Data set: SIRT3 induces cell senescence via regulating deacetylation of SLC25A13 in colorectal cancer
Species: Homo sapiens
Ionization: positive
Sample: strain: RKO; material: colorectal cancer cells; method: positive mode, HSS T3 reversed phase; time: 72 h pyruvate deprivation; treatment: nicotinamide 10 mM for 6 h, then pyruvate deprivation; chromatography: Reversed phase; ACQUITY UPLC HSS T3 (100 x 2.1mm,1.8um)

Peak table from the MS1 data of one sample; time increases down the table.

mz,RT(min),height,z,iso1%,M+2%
356.7750,1.38,4.3e5,-,-,-
140.0101,1.38,4.0e5,-,-,-
202.9029,1.38,4.0e5,-,-,-
284.8399,1.38,3.9e5,-,-,-
260.0518,1.40,3.9e6,-,-,-
190.9707,1.40,2.2e6,-,-,-
144.1013,1.40,1.8e6,-,-,-
126.0545,1.40,1.7e6,-,-,-
364.0362,1.40,1.6e6,-,-,-
212.9526,1.40,1.5e6,-,-,-
274.8379,1.40,6.5e5,-,-,-
117.0908,1.40,6.1e5,-,-,-
111.0552,1.40,6.1e5,-,-,-
156.0646,1.40,6.1e5,-,-,-
458.7622,1.40,5.6e5,-,-,-
402.8012,1.40,5.5e5,-,-,-
125.0227,1.40,4.8e5,-,-,-
140.9941,1.40,4.8e5,-,-,-
518.7178,1.40,4.7e5,-,-,-
99.0554,1.40,3.3e5,-,-,-
252.1066,1.41,4.1e6,-,-,-
144.0471,1.41,2.6e6,-,-,-
86.0967,1.41,2.4e6,-,-,-
168.9890,1.41,1.8e6,-,-,-
412.0335,1.41,1.7e6,-,-,-
234.0961,1.41,1.6e6,-,-,-
365.1036,1.41,1.2e6,-,-,-
140.0813,1.41,1.0e6,-,-,-
304.0332,1.41,9.0e5,-,-,-
150.9785,1.41,8.4e5,-,-,-
142.0857,1.41,4.2e5,-,-,-
354.0754,1.42,5.1e6,-,-,-
222.0961,1.42,4.9e6,-,-,-
138.0544,1.42,4.7e6,1,18,-
186.0753,1.42,4.6e6,-,-,-
200.0521,1.42,4.0e6,-,-,-
274.0901,1.42,2.7e6,-,-,-
93.0548,1.42,2.4e6,-,-,-
192.0858,1.42,2.4e6,-,-,-
292.1011,1.42,2.0e6,-,-,-
